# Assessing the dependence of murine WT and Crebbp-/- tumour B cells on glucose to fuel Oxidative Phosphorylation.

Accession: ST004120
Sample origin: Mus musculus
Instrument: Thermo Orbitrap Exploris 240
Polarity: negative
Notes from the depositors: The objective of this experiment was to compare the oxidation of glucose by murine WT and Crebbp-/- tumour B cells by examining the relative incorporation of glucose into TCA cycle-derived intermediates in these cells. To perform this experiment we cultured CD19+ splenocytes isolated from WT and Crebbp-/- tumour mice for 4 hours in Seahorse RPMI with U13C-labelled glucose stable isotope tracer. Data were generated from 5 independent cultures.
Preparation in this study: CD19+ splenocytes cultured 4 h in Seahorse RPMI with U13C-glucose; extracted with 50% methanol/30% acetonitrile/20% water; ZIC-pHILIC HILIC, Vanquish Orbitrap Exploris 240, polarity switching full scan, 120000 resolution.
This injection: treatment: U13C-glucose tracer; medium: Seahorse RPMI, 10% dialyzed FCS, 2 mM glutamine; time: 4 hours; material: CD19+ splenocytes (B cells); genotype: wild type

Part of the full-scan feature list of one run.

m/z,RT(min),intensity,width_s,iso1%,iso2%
728.188,6.63,6.3e4,5,-,-
329.153,6.63,5.2e4,8,-,-
208.941,6.63,5.1e4,5,-,-
241.072,6.63,4.5e4,50,-,-
146.046,6.63,4.1e4,26,-,-
174.828,6.63,4.0e4,11,-,-
244.023,6.63,3.9e4,4,-,-
126.020,6.63,3.7e4,9,-,-
208.940,6.63,3.3e4,6,-,-
240.088,6.63,3.2e4,97,-,-
207.066,6.63,3.1e4,51,-,-
191.056,6.63,3.1e4,6,-,-
136.863,6.63,3.1e4,7,-,-
215.056,6.65,2.0e5,10,-,-
173.009,6.65,1.5e5,18,-,-
140.072,6.65,1.5e5,106,-,-
268.901,6.65,1.4e5,8,-,-
310.130,6.65,1.3e5,11,-,-
215.092,6.65,8.9e4,50,-,-
111.009,6.65,8.5e4,50,-,-
311.114,6.65,6.9e4,11,-,-
216.088,6.65,6.2e4,9,-,-
134.865,6.65,5.6e4,39,-,-
190.036,6.65,4.4e4,39,-,-
542.007,6.65,4.1e4,7,-,-
326.125,6.65,4.1e4,11,-,-
259.082,6.65,3.8e4,6,-,-
212.093,6.65,3.5e4,39,-,-
372.971,6.65,3.3e4,13,-,-
137.024,6.65,3.3e4,18,-,-
167.837,6.66,2.7e5,11,-,-
169.834,6.66,2.7e5,11,-,-
184.062,6.66,1.8e5,77,-,-
99.009,6.66,1.7e5,29,-,-
142.051,6.66,4.7e4,76,-,-
198.077,6.66,4.5e4,52,-,-
74.962,6.66,4.4e4,14,-,-
126.056,6.66,4.1e4,197,-,-
166.050,6.66,4.1e4,4,-,-
107.050,6.66,3.1e4,107,-,-
201.113,6.66,3.1e4,38,-,-
106.041,6.68,1.9e5,9,-,-
132.868,6.68,1.1e5,17,-,-
171.832,6.68,9.7e4,12,-,-
157.037,6.68,9.0e4,10,-,-
228.009,6.68,5.9e4,12,-,-
173.829,6.68,4.7e4,12,-,-
73.030,6.69,5.2e5,178,-,-
224.013,6.69,3.4e5,8,-,-
435.101,6.69,7.6e4,8,-,-
281.972,6.69,4.5e4,5,-,-
115.007,6.69,4.2e4,107,-,-
172.832,6.69,3.6e4,12,-,-
316.880,6.69,3.3e4,7,-,-
174.829,6.71,5.0e4,13,-,-
257.819,6.71,4.2e4,7,-,-
299.044,6.71,3.1e4,49,-,-
170.833,6.72,2.3e5,14,-,-
264.005,6.72,7.6e4,7,-,-
150.112,6.72,3.4e4,105,-,-
255.822,6.72,3.3e4,7,-,-
168.836,6.74,1.6e5,13,-,-
172.830,6.74,1.2e5,15,-,-
135.971,6.74,9.4e4,153,-,-
456.131,6.74,4.4e4,9,-,-
227.057,6.74,3.1e4,9,-,-
329.977,6.74,3.0e4,7,-,-
165.058,6.76,1.0e5,8,-,-
307.067,6.76,6.3e4,9,-,-
251.063,6.76,3.7e4,9,-,-
92.022,6.76,3.3e4,93,-,-
222.065,6.77,4.5e4,6,-,-
168.059,6.77,4.3e4,45,-,-
267.025,6.77,3.5e4,6,-,-
225.066,6.79,2.7e5,8,-,-
166.051,6.79,5.4e4,6,-,-
74.025,6.80,1.4e5,171,-,-
383.177,6.80,4.2e4,7,-,-
209.074,6.82,7.2e4,9,-,-
369.043,6.83,9.5e4,11,-,-
186.089,6.83,8.3e4,10,-,-
398.180,6.83,8.2e4,9,-,-
291.066,6.83,8.0e4,10,-,-
166.050,6.83,6.3e4,12,-,-
654.239,6.83,3.4e4,30,-,-
483.106,6.83,3.2e4,19,-,-
470.009,6.85,1.2e5,34,20,-
357.197,6.85,8.7e4,8,-,-
166.058,6.85,5.0e4,38,-,-
368.046,6.85,3.5e4,7,-,-
239.112,6.85,3.4e4,109,-,-
166.059,6.86,6.4e4,40,-,-
603.119,6.86,3.5e4,32,-,-
610.212,6.86,3.5e4,20,-,-
308.057,6.88,1.3e5,43,-,-
288.058,6.88,7.4e4,29,-,-
379.138,6.88,7.1e4,35,-,-
392.032,6.88,5.6e4,35,-,-
189.140,6.88,3.5e4,115,-,-
137.987,6.88,3.4e4,45,-,-
183.066,6.88,3.3e4,150,-,-
541.127,6.88,3.2e4,27,-,-
223.061,6.88,3.1e4,30,-,-
355.098,6.90,3.4e5,31,12,-
421.168,6.90,1.6e5,34,16,-
178.072,6.90,1.5e5,11,-,-
632.256,6.90,1.3e5,34,-,-
380.186,6.90,5.0e4,23,-,-
286.014,6.90,4.1e4,34,-,-
270.102,6.90,3.2e4,30,-,-
250.037,6.91,1.8e5,34,-,-
165.058,6.91,1.0e5,4,-,-
235.954,6.91,8.7e4,25,-,-
166.050,6.91,7.4e4,16,-,-
527.133,6.91,5.4e4,30,-,-
106.041,6.93,2.1e5,5,-,-
298.914,6.93,7.5e4,32,-,-
410.042,6.93,7.5e4,35,-,-
395.090,6.93,7.2e4,25,-,-
83.025,6.93,7.1e4,14,-,-
491.991,6.93,6.1e4,26,-,-
411.090,6.93,5.9e4,27,-,-
302.055,6.93,4.9e4,9,-,-
179.035,6.93,4.4e4,112,-,-
92.025,6.93,3.2e4,8,-,-
312.972,6.93,3.2e4,40,-,-
228.932,6.93,3.1e4,26,-,-
343.063,6.94,2.4e5,22,-,-
155.947,6.94,4.2e4,32,-,-
439.117,6.94,3.9e4,25,-,-
320.896,6.94,3.5e4,24,-,-
382.206,6.94,3.1e4,85,-,-
569.968,6.94,3.1e4,25,-,-
206.047,6.96,5.8e5,34,-,-
154.947,6.96,3.5e5,32,-,-
399.124,6.96,7.5e4,28,-,-
240.022,6.96,6.3e4,33,-,-
505.151,6.96,5.0e4,31,-,-
194.940,6.96,4.9e4,32,-,-
633.260,6.96,3.9e4,31,-,-
156.943,6.96,3.8e4,35,-,-
209.091,6.96,3.7e4,23,-,-
358.880,6.96,3.4e4,30,-,-
461.062,6.96,3.3e4,26,-,-
266.011,6.96,3.1e4,21,-,-
98.025,6.97,4.6e5,408,6,-
173.958,6.97,1.9e5,32,-,-
312.011,6.97,1.1e5,30,-,-
378.146,6.97,9.5e4,29,-,-
313.931,6.97,4.2e4,35,-,-
519.145,6.97,3.3e4,37,-,-
738.221,6.97,3.3e4,18,-,-
377.983,6.99,3.3e4,27,-,-
217.048,7.00,1.6e5,8,-,-
272.883,7.00,1.4e5,4,-,-
195.906,7.00,9.1e4,7,-,-
167.054,7.00,6.6e4,43,-,-
219.045,7.00,6.5e4,5,-,-
310.902,7.00,5.7e4,23,-,-
366.035,7.00,5.6e4,27,-,-
266.038,7.00,5.3e4,30,-,-
220.936,7.00,4.7e4,31,-,-
166.060,7.00,4.6e4,12,-,-
207.050,7.00,4.2e4,32,-,-
351.177,7.00,4.1e4,8,-,-
181.072,7.02,5.5e5,9,7,-
381.203,7.02,1.3e5,41,-,-
165.058,7.02,9.8e4,7,-,-
285.045,7.02,4.2e4,9,-,-
392.160,7.02,3.1e4,7,-,-
272.019,7.04,1.4e5,32,-,-
174.955,7.04,1.3e5,30,-,-
122.968,7.04,5.6e4,35,-,-
363.023,7.04,5.4e4,10,-,-
95.976,7.04,5.3e4,7,-,-
268.071,7.04,5.0e4,35,-,-
174.962,7.04,4.1e4,26,-,-
292.891,7.04,4.0e4,33,-,-
130.023,7.04,4.0e4,105,-,-
254.015,7.05,1.3e5,36,-,-
305.994,7.05,5.7e4,28,-,-
172.993,7.05,5.3e4,48,-,-
328.155,7.05,4.3e4,95,-,-
357.094,7.05,4.0e4,29,-,-
236.005,7.05,3.5e4,21,-,-
227.129,7.05,3.3e4,31,-,-
208.043,7.05,3.1e4,28,-,-
290.029,7.07,1.2e5,32,-,-
443.150,7.07,3.6e4,30,-,-
167.052,7.07,3.5e4,46,-,-
189.132,7.07,3.4e4,116,-,-
222.915,7.07,3.2e4,30,-,-
162.960,7.08,4.3e4,29,-,-
188.939,7.10,3.6e4,32,-,-
165.058,7.11,1.1e5,6,-,-
165.019,7.13,4.9e5,35,11,-
201.071,7.13,3.8e4,20,-,-
329.139,7.14,6.0e4,8,-,-
240.143,7.14,4.0e4,149,-,-
308.099,7.14,3.7e4,9,-,-
